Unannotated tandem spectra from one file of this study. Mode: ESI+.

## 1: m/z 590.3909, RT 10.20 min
ProductMz    Int.
-------------------------
101.0994     0.877
103.0761     0.775
133.0852     0.623
133.0888     1.000
145.1226     0.891
145.1245     0.478
147.1015     0.583
203.1696     0.594
244.1637     0.670
291.2208     0.471
336.2188     0.493
342.7437     0.547
365.2632     0.482
378.9372     0.453

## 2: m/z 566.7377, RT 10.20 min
ProductMz    Int.
-------------------------
101.0979     0.709
103.0777     0.803
133.0888     1.000
223.1441     0.650
237.1697     0.493
238.1490     0.493
252.1644     0.601
315.1998     0.522
330.2274     0.522
392.9283     0.576
462.2882     0.458
520.0173     0.493
522.3694     0.498
550.3795     0.562

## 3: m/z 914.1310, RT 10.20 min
ProductMz    Int.
-------------------------
101.0645     0.354
101.0963     0.963
101.0979     0.886
119.0538     0.337
133.0870     0.878
145.1226     0.752
145.1245     1.000
189.1486     0.577
265.2019     0.419
296.2202     0.317
310.7130     0.342
335.2430     0.455
794.2063     0.394
811.5616     0.374

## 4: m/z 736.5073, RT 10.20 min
ProductMz    Int.
-------------------------
101.0613     0.322
101.0963     1.000
101.0979     0.701
103.0777     0.237
127.0766     0.271
133.0870     0.352
133.0888     0.320
145.1226     0.251
145.1245     0.491
257.2006     0.285
259.1633     0.237
387.2729     0.234
734.8328     0.286
734.8370     0.485

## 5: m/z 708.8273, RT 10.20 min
ProductMz    Int.
-------------------------
101.0963     0.409
101.0979     0.729
101.0994     0.576
103.0745     0.415
103.0761     0.710
133.0870     1.000
133.0888     0.808
145.1245     0.415
147.1015     0.384
192.1269     0.440
203.1629     0.538
292.7221     0.421
499.3123     0.437
646.1645     0.409

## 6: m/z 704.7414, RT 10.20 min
ProductMz    Int.
-------------------------
101.0597     0.384
101.0613     0.364
101.0979     0.846
103.0761     0.566
103.0777     0.393
117.0928     0.405
129.0939     0.377
133.0870     0.396
133.0888     1.000
145.1245     0.611
702.8004     0.361
703.1313     0.461
703.1355     0.523
704.7413     0.521

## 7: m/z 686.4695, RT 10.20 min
ProductMz    Int.
-------------------------
101.0963     0.713
101.0979     0.446
101.0994     0.399
103.0761     0.664
103.0777     0.782
145.1245     0.451
684.4882     1.000
684.4923     0.498
684.8107     0.541
684.8148     0.686
684.8231     0.534
684.8272     0.869
686.4741     0.903
686.4782     0.742

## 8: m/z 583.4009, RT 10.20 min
ProductMz    Int.
-------------------------
99.0444      0.478
101.0963     0.527
101.0979     0.719
103.0761     0.777
133.0852     0.531
133.0888     0.571
145.1245     1.000
191.1272     0.500
314.8745     0.571
317.1977     0.527
352.9201     0.509
417.2505     0.603
425.7929     0.478
581.3668     0.549

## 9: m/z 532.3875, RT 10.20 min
ProductMz    Int.
-------------------------
101.0947     0.357
101.0979     0.345
103.0777     0.588
133.0888     0.337
145.1245     1.000
146.1275     0.325
157.1041     0.349
161.1166     0.420
169.1125     0.361
205.1453     0.333
222.1727     0.325
235.1856     0.376
266.1833     0.498
526.8867     0.333

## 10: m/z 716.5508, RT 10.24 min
ProductMz    Int.
-------------------------
117.0945     0.065
131.0711     0.073
133.0888     0.577
133.0943     0.161
133.9489     0.031
134.0898     0.164
503.3033     0.184
504.3071     0.057
505.3084     0.126
551.3141     0.083
699.5156     0.041
711.7182     0.075
714.3513     0.071
716.5577     1.000

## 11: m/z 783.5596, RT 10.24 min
ProductMz    Int.
-------------------------
101.0963     0.282
101.0994     0.339
101.1010     0.416
103.0761     0.359
103.0777     0.371
103.0809     0.388
133.0888     0.425
145.1226     0.510
145.1283     0.298
349.2663     0.302
366.2786     0.363
683.0956     0.543
783.5540     0.857
783.5673     1.000

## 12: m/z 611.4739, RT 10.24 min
ProductMz    Int.
-------------------------
133.0888     0.106
133.0907     0.106
142.0248     0.091
177.1126     0.101
177.1147     0.095
212.0377     0.117
222.1420     0.092
353.2230     0.091
415.2548     0.686
415.2580     1.000
415.2612     0.406
416.2601     0.225
416.2633     0.216
506.2431     0.098

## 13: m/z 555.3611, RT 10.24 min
ProductMz    Int.
-------------------------
99.0444      0.256
103.0392     0.452
103.0408     0.447
191.0922     0.243
200.1178     0.256
229.1062     0.357
334.1300     0.332
341.1803     0.561
341.1832     1.000
341.1861     0.654
341.1891     0.466
464.2677     0.523
465.2830     0.248
538.3380     0.302

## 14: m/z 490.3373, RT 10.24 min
ProductMz    Int.
-------------------------
107.0869     0.291
135.0816     0.600
135.0871     0.216
163.0782     0.723
181.0906     0.173
265.1453     0.151
311.1533     0.185
339.2158     0.294
339.2216     0.264
371.2462     0.255
399.2403     1.000
400.2387     0.214
400.2450     0.340
441.2899     0.214

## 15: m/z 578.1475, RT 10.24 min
ProductMz    Int.
-------------------------
101.0994     0.459
133.0870     1.000
157.1041     0.339
179.1162     0.293
236.1705     0.303
265.1993     0.311
272.8453     0.334
294.7154     0.301
369.9017     0.441
373.2494     0.314
393.2667     0.301
467.6721     0.293
497.3157     0.303
574.6309     0.350

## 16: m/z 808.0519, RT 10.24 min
ProductMz    Int.
-------------------------
101.0613     0.325
101.0979     1.000
103.0761     0.341
104.0797     0.397
117.0945     0.225
131.1073     0.295
133.0870     0.307
145.1207     0.470
145.1245     0.795
219.1609     0.274
805.5807     0.621
806.0787     0.980
806.0876     0.828
808.0585     0.656

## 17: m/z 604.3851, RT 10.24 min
ProductMz    Int.
-------------------------
101.0979     0.598
103.0761     0.471
133.0870     0.381
133.0888     0.358
145.1245     0.504
177.1105     0.446
177.1147     0.448
177.1274     0.467
177.1316     0.710
207.1033     0.483
263.1677     0.564
604.3792     0.348
604.3831     0.671
604.3870     1.000

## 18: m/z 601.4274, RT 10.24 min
ProductMz    Int.
-------------------------
101.0613     0.698
101.0963     0.967
101.0979     1.000
103.0761     0.758
147.1034     0.802
290.1996     0.967
314.7427     0.626
346.7517     0.676
360.7110     0.637
361.2514     0.753
378.9249     0.615
387.2760     0.604
394.8069     0.637
406.2712     0.714

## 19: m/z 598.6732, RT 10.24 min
ProductMz    Int.
-------------------------
101.0963     0.686
101.0979     0.612
101.0994     0.390
103.0761     0.622
103.0777     0.548
131.1091     0.306
133.0852     0.425
133.0888     1.000
133.0907     0.322
147.1034     0.516
147.1053     0.452
205.1453     0.509
205.1476     0.349
366.9382     0.435

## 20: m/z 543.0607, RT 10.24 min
ProductMz    Int.
-------------------------
101.0597     0.397
101.0979     0.749
129.0921     0.561
145.1245     1.000
145.1264     0.850
147.1015     0.422
191.1294     0.436
193.1358     0.516
203.1696     0.418
229.1660     0.425
266.1833     0.599
310.2090     0.418
316.2247     0.470
375.9470     0.641

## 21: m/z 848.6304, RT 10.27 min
ProductMz    Int.
-------------------------
97.1038      0.210
99.1199      0.126
117.0928     0.128
132.0771     0.151
133.0870     0.416
141.1636     0.133
161.1206     0.121
177.1168     0.206
451.1807     0.133
481.2891     0.178
695.3548     0.144
711.5496     0.139
848.6203     0.322
848.6341     1.000

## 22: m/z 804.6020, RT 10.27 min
ProductMz    Int.
-------------------------
113.1340     0.244
127.1478     0.274
133.0870     0.344
134.0916     0.189
155.1847     0.226
177.1105     0.330
178.1172     0.237
802.4307     0.300
804.5943     0.363
804.5988     0.330
804.6033     0.515
804.6077     1.000
804.6122     0.474

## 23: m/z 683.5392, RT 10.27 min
ProductMz    Int.
-------------------------
157.0684     0.097
295.2365     0.108
353.0092     0.015
353.2675     1.000
353.3032     0.121
354.2722     0.093
354.2781     0.229

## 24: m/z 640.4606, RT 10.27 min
ProductMz    Int.
-------------------------
103.0392     0.471
133.0888     0.454
143.1079     0.702
171.1406     0.559
171.1448     0.433
172.1468     0.307
199.1711     0.311
292.1249     0.332
328.1917     0.370
505.3048     0.328
523.3090     0.344
537.3301     0.353
640.4609     0.500
640.4650     1.000

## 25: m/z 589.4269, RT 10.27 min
ProductMz    Int.
-------------------------
99.0821      0.059
137.0983     0.044
263.1651     0.051
314.1486     0.045
366.1274     0.048
405.2239     0.053
469.2831     0.043
497.2734     0.116
511.3260     0.051
587.4294     0.049
587.4830     0.044
589.4265     0.333
589.4304     1.000
589.4342     0.961

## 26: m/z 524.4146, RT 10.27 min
ProductMz    Int.
-------------------------
103.0424     0.109
177.1147     0.131
182.0062     0.121
231.1390     0.121
241.1237     0.101
245.1054     0.107
326.1937     0.097
327.2019     0.135
327.2048     0.512
444.1127     0.119
479.3185     0.109
484.0874     0.147
524.4121     0.205
524.4193     1.000

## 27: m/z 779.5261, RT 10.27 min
ProductMz    Int.
-------------------------
101.0597     0.288
101.0979     1.000
103.0761     0.518
103.0777     0.514
133.0870     0.472
133.0888     0.428
133.0925     0.304
145.1226     0.651
145.1245     0.672
147.1034     0.477
777.5408     0.426
777.5496     0.284
779.5294     0.344
779.5338     0.386

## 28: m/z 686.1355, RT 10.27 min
ProductMz    Int.
-------------------------
101.0979     1.000
103.0777     0.282
117.0928     0.334
145.1245     0.490
145.1264     0.323
147.1034     0.355
177.1168     0.264
681.1310     0.257
684.2194     0.259
684.4840     0.468
684.4882     0.274
686.1346     0.411
686.1388     0.353
686.1429     0.315

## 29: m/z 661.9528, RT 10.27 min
ProductMz    Int.
-------------------------
101.0963     0.457
101.0979     0.554
103.0761     1.000
103.0777     0.393
133.0852     0.365
133.0888     0.839
133.0907     0.272
145.1245     0.640
145.1264     0.561
147.1034     0.328
147.1053     0.358
322.7352     0.327
386.7692     0.308
661.9582     0.347

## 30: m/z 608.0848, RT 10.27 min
ProductMz    Int.
-------------------------
101.0963     0.390
101.0979     0.893
101.0994     0.338
103.0745     0.288
103.0761     0.512
133.0870     0.333
133.0888     0.253
145.1226     0.429
145.1245     1.000
145.1264     0.355
147.1034     0.351
285.7188     0.257
606.4400     0.305
608.0911     0.281

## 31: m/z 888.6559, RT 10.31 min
ProductMz    Int.
-------------------------
99.0821      1.000
100.0851     0.086
101.0963     0.072
115.0769     0.304
117.0655     0.033
117.0928     0.340
118.0953     0.049
133.0888     0.025
157.1259     0.312
158.1278     0.058
173.1206     0.038
215.1671     0.033
389.2938     0.029
888.6625     0.932

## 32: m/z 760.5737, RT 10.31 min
ProductMz    Int.
-------------------------
124.1208     0.077
131.0693     0.125
131.0747     0.084
133.0870     0.474
133.0888     0.325
133.0907     0.093
177.1147     0.084
241.2562     0.086
346.9077     0.116
532.2761     0.096
760.5682     0.169
760.5726     0.342
760.5769     1.000
760.5813     0.719

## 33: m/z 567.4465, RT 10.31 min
ProductMz    Int.
-------------------------
133.0870     0.143
133.0888     0.205
177.1168     0.147
283.1788     0.135
371.2188     0.137
371.2219     0.228
371.2249     0.423
371.2280     0.557
371.2310     1.000
371.2341     0.401
371.2401     0.197
372.2273     0.122
372.2365     0.229
372.2487     0.156

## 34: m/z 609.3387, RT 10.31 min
ProductMz    Int.
-------------------------
100.0756     0.396
131.0910     0.293
133.0870     0.346
133.0888     0.357
141.0923     0.500
145.0902     0.325
146.1275     0.293
171.1034     0.346
175.0994     0.414
242.1726     0.375
278.1989     0.414
368.2653     0.332
609.3387     0.668
609.3427     1.000

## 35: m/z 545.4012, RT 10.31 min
ProductMz    Int.
-------------------------
101.0661     0.037
132.0535     0.070
331.2045     0.027
379.2880     0.046
413.2574     0.046
428.3140     0.028
453.2474     0.031
463.1006     0.036
496.2907     0.017
510.3224     0.007
545.4008     0.415
545.4044     1.000
545.4081     0.273

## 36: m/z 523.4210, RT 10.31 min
ProductMz    Int.
-------------------------
133.0815     1.000
133.0834     0.704
133.0870     0.454
133.0888     0.342
133.0907     0.438
133.0925     0.292
177.1168     0.371
223.1536     0.321
239.1548     0.342
327.1991     0.438
327.2019     0.387
327.2048     1.000
327.2076     0.933
327.2105     0.513

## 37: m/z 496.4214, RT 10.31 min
ProductMz    Int.
-------------------------
133.0870     0.094
133.0888     0.110
177.1168     0.067
283.1761     0.929
283.1788     1.000
283.1815     0.474
284.1796     0.101
284.1823     0.099
284.1849     0.113
479.3946     0.170
496.4174     0.112
496.4210     0.123
496.4245     0.139
496.4280     0.065

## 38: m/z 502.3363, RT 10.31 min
ProductMz    Int.
-------------------------
121.0676     0.401
131.0892     0.352
131.1001     0.408
161.1366     0.373
189.1334     0.394
217.1210     0.648
217.1257     0.500
239.0937     0.556
329.1572     0.436
351.2211     1.000
379.2203     0.436
411.2361     0.352
425.3007     0.817
426.2952     0.514

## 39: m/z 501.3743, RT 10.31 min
ProductMz    Int.
-------------------------
107.0820     0.059
107.0869     0.048
147.0823     0.057
161.1366     0.056
189.0834     0.053
199.1131     0.048
217.1257     0.053
249.1546     0.056
319.1935     0.051
420.1639     0.056
453.2878     0.075
454.2909     0.057
501.3766     0.977
501.3801     1.000

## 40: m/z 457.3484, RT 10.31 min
ProductMz    Int.
-------------------------
95.0252      0.018
369.2333     0.015
405.2144     0.075
415.2419     0.059
457.3510     1.000

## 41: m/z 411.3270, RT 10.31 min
ProductMz    Int.
-------------------------
119.0883     1.000
133.0670     0.634
134.0934     0.822
251.1792     0.307
257.1904     0.584
261.1923     0.475
351.3100     0.644
393.3263     0.485

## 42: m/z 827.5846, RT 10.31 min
ProductMz    Int.
-------------------------
101.0581     0.735
101.0931     0.438
101.0963     1.000
103.0777     0.591
134.0916     0.434
145.1226     0.810
145.1245     0.698
145.1264     0.587
561.8947     0.529
741.4489     0.442
813.2192     0.868
813.2237     0.570
814.8693     0.438
827.5764     0.554

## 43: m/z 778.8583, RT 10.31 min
ProductMz    Int.
-------------------------
101.0613     0.491
101.0963     0.844
101.0979     0.878
103.0761     0.679
103.0777     0.393
109.0781     0.369
131.1091     0.475
133.0888     1.000
133.0907     0.383
145.1226     0.393
145.1245     0.553
145.1264     0.423
189.1508     0.369
189.1530     0.391

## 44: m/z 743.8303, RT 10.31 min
ProductMz    Int.
-------------------------
101.0963     0.258
101.0979     1.000
101.0994     0.236
103.0761     0.396
103.0777     0.706
133.0852     0.234
133.0870     0.387
133.0888     0.621
145.1226     0.298
145.1245     0.811
189.1508     0.265
203.1651     0.311
249.1696     0.250
307.7313     0.270

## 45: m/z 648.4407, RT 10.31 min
ProductMz    Int.
-------------------------
101.0979     0.617
103.0761     1.000
103.0777     0.593
131.1109     0.500
133.0870     0.831
133.0888     0.702
145.1226     0.770
177.1147     0.448
189.1552     0.468
191.1316     0.577
315.7247     0.460
323.2350     0.444
379.2572     0.476
381.2509     0.524

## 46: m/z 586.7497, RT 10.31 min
ProductMz    Int.
-------------------------
101.0979     0.819
103.0713     0.447
133.0888     0.500
145.1245     1.000
145.1264     0.436
177.1126     0.337
205.1431     0.319
250.1909     0.418
285.7188     0.679
300.7222     0.447
322.2499     0.380
322.2584     0.370
337.2454     0.326
371.9987     0.424

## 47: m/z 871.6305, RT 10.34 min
ProductMz    Int.
-------------------------
99.0805      0.537
99.0821      1.000
99.0837      0.245
99.0853      0.237
115.0786     0.450
157.1219     0.397
157.1239     0.448
157.1259     0.335
233.1784     0.459
273.2057     0.355
273.2109     0.267
871.6305     0.361
871.6351     0.309
871.6398     0.744

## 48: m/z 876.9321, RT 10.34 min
ProductMz    Int.
-------------------------
100.0772     0.316
101.0963     0.519
102.0646     0.330
103.0761     0.471
116.0861     0.323
131.1091     0.333
133.0870     0.708
145.1245     1.000
145.1264     0.454
172.1116     0.337
177.1147     0.320
177.1168     0.832
177.1210     0.409
874.9461     0.323

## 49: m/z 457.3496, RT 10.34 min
ProductMz    Int.
-------------------------
187.0247     0.018
379.1957     0.010
379.3280     0.008
395.1870     0.014
404.1780     0.011
438.1054     0.008
457.3510     1.000
457.3544     0.323

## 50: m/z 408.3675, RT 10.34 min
ProductMz    Int.
-------------------------
103.0761     0.030
133.0870     0.165
133.0888     0.071
134.0898     0.022
151.0938     0.021
151.0996     0.039
177.1168     0.050
195.1240     0.441
195.1262     1.000
195.1284     0.126
196.1297     0.062
196.1319     0.062
213.2313     0.022
391.3418     0.040

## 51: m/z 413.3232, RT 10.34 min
ProductMz    Int.
-------------------------
148.0633     0.017
159.1209     0.007
206.0812     0.014
323.2293     0.018
351.1885     0.014
413.3217     0.224
413.3249     1.000
413.3281     0.637

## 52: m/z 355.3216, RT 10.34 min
ProductMz    Int.
-------------------------
95.0869      1.000
97.0695      0.251
97.1022      0.290
97.1038      0.374
123.1193     0.310
133.1052     0.254
165.1269     0.246
231.2135     0.257
301.2842     0.269
301.2897     0.386
319.3008     0.547
319.3036     0.438
337.3179     0.249
338.2647     0.292

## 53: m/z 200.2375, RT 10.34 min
ProductMz    Int.
-------------------------
116.1440     0.064
117.1493     0.045
200.2341     0.263
200.2386     1.000
200.2408     0.478

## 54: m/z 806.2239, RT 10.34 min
ProductMz    Int.
-------------------------
101.0629     0.337
101.0963     0.750
101.0979     0.313
103.0761     0.329
106.0754     0.264
117.0945     0.282
129.0939     0.458
133.0870     0.436
133.0888     0.724
145.1226     0.452
145.1245     1.000
191.1316     0.432
203.1651     0.364
387.7861     0.295

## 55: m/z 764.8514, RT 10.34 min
ProductMz    Int.
-------------------------
101.0947     0.233
101.0963     0.803
101.0979     1.000
103.0761     0.343
103.0777     0.450
133.0870     0.302
145.1226     0.256
147.1034     0.299
197.1468     0.307
203.1674     0.321
763.2028     0.344
764.8539     0.352
764.8583     0.263
764.8626     0.273

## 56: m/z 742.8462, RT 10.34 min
ProductMz    Int.
-------------------------
101.0963     0.525
101.0979     1.000
103.0745     0.381
103.0761     0.910
103.0777     0.333
131.1091     0.786
133.0870     0.632
133.0888     0.387
145.1226     0.370
145.1245     0.586
145.1264     0.772
147.1053     0.639
189.1530     0.354
307.7341     0.466

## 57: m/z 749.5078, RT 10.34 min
ProductMz    Int.
-------------------------
101.0947     0.273
101.0963     0.429
101.0994     0.593
103.0777     0.344
117.0911     0.251
133.0870     1.000
133.0888     0.366
145.1226     0.301
145.1245     0.389
145.1264     0.561
747.8612     0.386
747.8655     0.268
749.5043     0.254
749.5129     0.260

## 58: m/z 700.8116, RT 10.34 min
ProductMz    Int.
-------------------------
101.0963     0.762
101.0979     0.678
103.0761     1.000
103.0777     0.647
133.0888     0.785
145.1226     0.327
145.1245     0.427
147.1053     0.315
363.2123     0.348
398.0098     0.348
422.1161     0.409
432.9312     0.318
690.2014     0.325
700.8118     0.360

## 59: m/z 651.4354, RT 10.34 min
ProductMz    Int.
-------------------------
101.0613     0.542
101.0629     1.000
103.0777     0.573
138.0993     0.638
145.1264     0.935
161.0985     0.417
161.1186     0.462
249.1721     0.412
263.1907     0.427
277.1324     0.467
285.7188     0.513
303.2073     0.522
347.9179     0.447
362.2552     0.653

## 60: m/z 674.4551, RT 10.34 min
ProductMz    Int.
-------------------------
101.0963     0.783
101.0979     1.000
101.0994     0.447
103.0777     0.587
133.0870     0.419
133.0888     0.898
145.1245     0.748
145.1264     0.923
147.1053     0.402
189.1530     0.329
205.1453     0.313
445.2990     0.321
512.0874     0.350
672.7067     0.417

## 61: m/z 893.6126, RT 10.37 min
ProductMz    Int.
-------------------------
105.0703     0.131
117.0791     0.063
391.3012     0.039
864.4744     0.024
890.6611     0.038
891.6612     0.051
891.6706     0.047
893.6205     1.000

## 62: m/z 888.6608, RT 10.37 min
ProductMz    Int.
-------------------------
99.0821      1.000
100.0867     0.084
101.0979     0.152
101.1090     0.077
115.0769     0.357
117.0911     0.152
117.0945     0.149
118.0987     0.043
157.1259     0.337
158.1298     0.082
215.1648     0.061
215.1718     0.045
331.2505     0.035
888.6672     0.859

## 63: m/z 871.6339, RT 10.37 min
ProductMz    Int.
-------------------------
99.0821      1.000
115.0769     0.224
117.0945     0.118
157.1239     0.599
158.1258     0.116
175.1350     0.125
215.1648     0.252
215.1694     0.279
273.2109     0.191
291.2181     0.105
331.2477     0.126
332.2551     0.216
389.2938     0.157
871.6305     0.199

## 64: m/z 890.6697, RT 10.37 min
ProductMz    Int.
-------------------------
99.0821      0.554
100.0867     0.049
101.0979     0.152
105.0703     0.044
115.0769     0.099
117.0928     0.108
147.1053     0.040
157.1259     0.304
159.1409     0.042
172.1095     0.042
273.2057     0.037
358.2780     0.036
888.6625     1.000
890.6705     0.148

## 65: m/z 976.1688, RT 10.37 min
ProductMz    Int.
-------------------------
101.0597     0.335
101.0963     0.401
101.0979     0.612
103.0761     0.652
131.1073     0.436
135.1036     0.348
145.1245     1.000
145.1264     0.701
177.1147     0.758
177.1168     0.322
230.1526     0.388
707.3027     0.330
973.6897     0.656
973.6996     0.560

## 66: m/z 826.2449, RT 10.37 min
ProductMz    Int.
-------------------------
99.0821      0.498
101.0597     0.470
101.0994     0.493
109.0781     1.000
133.0870     0.749
145.1245     0.548
145.1264     0.667
147.1073     0.479
347.2227     0.489
526.8867     0.411
571.3777     0.479
571.8802     0.406
679.8078     0.466
826.2358     0.580

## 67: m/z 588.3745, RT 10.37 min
ProductMz    Int.
-------------------------
381.1892     0.375
381.1923     0.311
381.1954     0.241
381.1985     0.202
455.2615     0.197
455.2648     1.000
455.2682     0.709
456.2668     0.362
456.2702     0.170
456.2769     0.171
511.3260     0.172
511.3296     0.249
511.3331     0.424
511.3403     0.191

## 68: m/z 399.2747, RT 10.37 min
ProductMz    Int.
-------------------------
95.0853      0.616
95.0869      0.399
121.0641     0.327
123.0824     0.715
123.0842     0.738
123.0859     0.772
162.9814     0.304
167.0718     0.392
195.0666     1.000
195.0688     0.829
196.0699     0.479
196.0810     0.407
325.2040     0.517
365.2541     0.350

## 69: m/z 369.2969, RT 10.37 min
ProductMz    Int.
-------------------------
121.1023     0.090
369.2941     0.255
369.2971     0.209
369.3001     1.000

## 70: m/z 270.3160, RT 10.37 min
ProductMz    Int.
-------------------------
186.2217     0.043
186.2260     0.037
270.3166     0.664
270.3192     1.000

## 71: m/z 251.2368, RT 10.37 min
ProductMz    Int.
-------------------------
95.0514      0.080
95.0884      0.063
96.0586      0.076
97.0664      0.064
107.0869     0.065
107.0886     0.100
119.0624     0.071
119.0831     0.082
125.0963     0.061
125.0998     0.093
157.1615     0.060
195.1814     0.125
251.2368     0.385
251.2393     1.000

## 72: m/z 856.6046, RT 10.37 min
ProductMz    Int.
-------------------------
101.0963     0.212
101.0979     0.529
103.0761     0.851
103.0777     0.302
117.0928     0.434
131.1091     0.256
133.0888     0.248
145.1226     0.292
145.1245     0.353
147.1053     0.227
856.6030     0.283
856.6076     0.513
856.6122     1.000
856.6169     0.401

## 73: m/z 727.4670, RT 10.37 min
ProductMz    Int.
-------------------------
101.0963     0.303
103.0777     0.366
133.0870     1.000
133.0888     0.381
145.1207     0.279
145.1226     0.361
145.1245     0.256
147.1015     0.232
161.1186     0.226
189.1530     0.412
203.1674     0.319
300.7085     0.230
300.7276     0.215
467.2997     0.215

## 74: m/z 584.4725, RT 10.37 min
ProductMz    Int.
-------------------------
153.0913     0.187
177.1126     0.266
293.1089     0.179
329.3149     0.182
371.2249     0.380
371.2280     0.217
371.2310     0.350
382.1555     0.191
393.2354     0.238
567.4635     0.324
584.4687     0.338
584.4725     0.175
584.4763     1.000
584.4801     0.620

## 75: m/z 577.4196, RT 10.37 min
ProductMz    Int.
-------------------------
101.0963     0.269
101.0979     1.000
103.0761     0.272
117.0911     0.264
133.0870     0.225
203.1651     0.237
233.1784     0.324
285.7134     0.240
321.7452     0.228
336.7522     0.239
349.2633     0.339
371.0149     0.234
382.9283     0.228
403.3017     0.310

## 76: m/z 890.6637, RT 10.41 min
ProductMz    Int.
-------------------------
99.0821      0.679
100.0851     0.062
101.0963     0.075
115.0769     0.120
115.0820     0.023
117.0928     0.159
157.1219     0.171
157.1259     0.207
159.1289     0.025
172.1116     0.029
173.1185     0.023
215.1648     0.035
888.6625     1.000
890.6705     0.150

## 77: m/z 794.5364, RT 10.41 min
ProductMz    Int.
-------------------------
97.1022      0.091
99.1167      0.069
107.0281     0.840
109.0236     0.102
109.0319     0.088
113.1357     0.241
131.0711     0.107
133.0888     0.075
151.0549     0.226
177.1126     0.135
178.1236     0.078
195.0821     0.059
734.4430     0.068
794.5403     1.000

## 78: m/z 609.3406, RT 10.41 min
ProductMz    Int.
-------------------------
101.0963     0.133
101.0994     0.181
103.0729     0.129
115.1142     0.130
124.0855     0.246
131.0747     0.156
133.0907     0.324
147.1053     0.210
286.2211     0.147
300.7085     0.163
609.3348     0.233
609.3387     0.350
609.3427     0.401
609.3466     1.000

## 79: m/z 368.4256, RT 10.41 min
ProductMz    Int.
-------------------------
367.9288     0.025
368.4261     1.000
368.4291     0.139
368.4352     0.183

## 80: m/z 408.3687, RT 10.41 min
ProductMz    Int.
-------------------------
107.0706     0.104
133.0870     0.203
133.0888     0.287
169.1967     0.092
177.1126     0.100
178.1193     0.107
195.1218     0.191
195.1240     1.000
195.1262     0.674
195.1284     0.471
196.1230     0.089
209.1391     0.107
367.1895     0.108
391.3449     0.184

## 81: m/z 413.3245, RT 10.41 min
ProductMz    Int.
-------------------------
175.0785     0.031
205.1227     0.035
219.1586     0.025
237.1016     0.038
281.2515     0.040
373.1242     0.010
413.3249     0.455
413.3281     1.000

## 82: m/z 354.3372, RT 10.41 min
ProductMz    Int.
-------------------------
95.0853      0.418
95.0869      0.370
119.0883     0.229
133.1034     0.280
181.1587     0.226
254.2490     0.220
301.2952     0.226
309.3162     0.387
319.3008     0.562
319.3036     1.000
319.3064     0.342
320.2983     0.277
321.3088     0.234
337.3121     0.240

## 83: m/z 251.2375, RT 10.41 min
ProductMz    Int.
-------------------------
97.0649      0.092
97.1022      0.105
105.0493     0.059
107.0886     0.043
109.1012     0.091
111.0776     0.072
111.0826     0.043
125.0963     0.127
125.0980     0.058
181.1587     0.046
182.1597     0.046
207.2147     0.043
251.2368     0.164
251.2393     1.000

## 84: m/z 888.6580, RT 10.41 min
ProductMz    Int.
-------------------------
99.0821      0.729
99.1167      0.469
101.0963     0.505
103.0777     0.802
131.0910     0.625
133.0888     0.396
147.1015     0.443
177.1168     0.401
189.1182     0.365
191.1316     0.370
336.7319     0.516
375.2058     0.370
888.6578     0.490
888.6625     1.000

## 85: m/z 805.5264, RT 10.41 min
ProductMz    Int.
-------------------------
101.0613     0.370
101.0645     0.520
101.0979     1.000
103.0777     0.555
131.0910     0.423
133.0852     0.480
133.0888     0.427
145.1245     0.745
148.1095     0.493
177.1147     0.383
653.4274     0.370
657.2138     0.401
709.2751     0.414
738.8994     0.366

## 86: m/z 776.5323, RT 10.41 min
ProductMz    Int.
-------------------------
101.0629     0.421
101.0963     1.000
109.0765     0.425
131.0910     0.428
131.1091     0.494
133.0888     0.505
145.1226     0.813
147.1053     0.465
203.1674     0.388
264.2018     0.524
292.7248     0.583
308.2305     0.410
738.1092     0.432
753.1471     0.385

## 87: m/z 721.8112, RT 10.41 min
ProductMz    Int.
-------------------------
101.0979     1.000
101.0994     0.351
103.0761     0.426
103.0777     0.425
145.1226     0.297
145.1245     0.377
145.1264     0.449
719.5092     0.341
720.1579     0.522
720.1621     0.878
720.1663     0.293
721.8127     0.279
721.8170     0.285
721.8212     0.278

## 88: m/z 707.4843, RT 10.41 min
ProductMz    Int.
-------------------------
101.0963     0.397
101.0979     0.657
101.0994     0.354
103.0761     0.493
103.0793     0.275
104.0813     0.275
117.0928     0.263
133.0870     1.000
133.0888     0.373
145.1226     0.376
145.1245     0.541
147.1053     0.339
177.1147     0.290
358.7657     0.244

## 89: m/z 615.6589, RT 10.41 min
ProductMz    Int.
-------------------------
101.0613     1.000
101.0963     0.563
101.0994     0.714
103.0745     0.596
103.0761     0.682
145.1264     0.559
191.1316     0.812
224.1343     0.768
247.1929     0.559
297.6908     0.519
366.9927     0.592
370.9023     0.583
470.3038     0.608
615.6666     0.669

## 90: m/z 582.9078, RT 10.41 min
ProductMz    Int.
-------------------------
101.0597     0.759
101.0645     0.565
101.0979     0.490
103.0745     0.613
103.0761     1.000
133.0852     0.585
133.0888     0.482
147.1073     0.478
188.1047     0.573
191.1316     0.917
203.1764     0.632
249.1696     0.636
279.6980     0.632
307.1938     0.510

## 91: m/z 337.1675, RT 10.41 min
ProductMz    Int.
-------------------------
98.9752      1.000
101.9513     0.365
117.9940     0.332
122.9755     0.321
128.9790     0.392
131.0042     0.525
139.0052     0.381
141.0003     0.332
157.9887     0.431
176.9991     0.332
183.0416     0.591
184.9924     0.376
241.0550     0.376
319.1935     0.348

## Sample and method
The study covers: Penicillium atramentosum, Vibrio cholerae O1 biovar El Tor
Acquired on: timsTOF fleX
Preparation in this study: LC-TIMS-MS/MS and MALDI-TIMS-qTOF imaging on a timsTOF fleX; samples at 1 mg/mL in methanol.
Method: timsTOF fleX
Dataset: TIMSCONVERT Raw Data LC-TIMS-MS/MS MALDI-TIMS-qTOF-DD MAALDI-TIMS-qTOF-IMS
Tags: timsconvert, penicillium, vibrio cholerae
MassIVE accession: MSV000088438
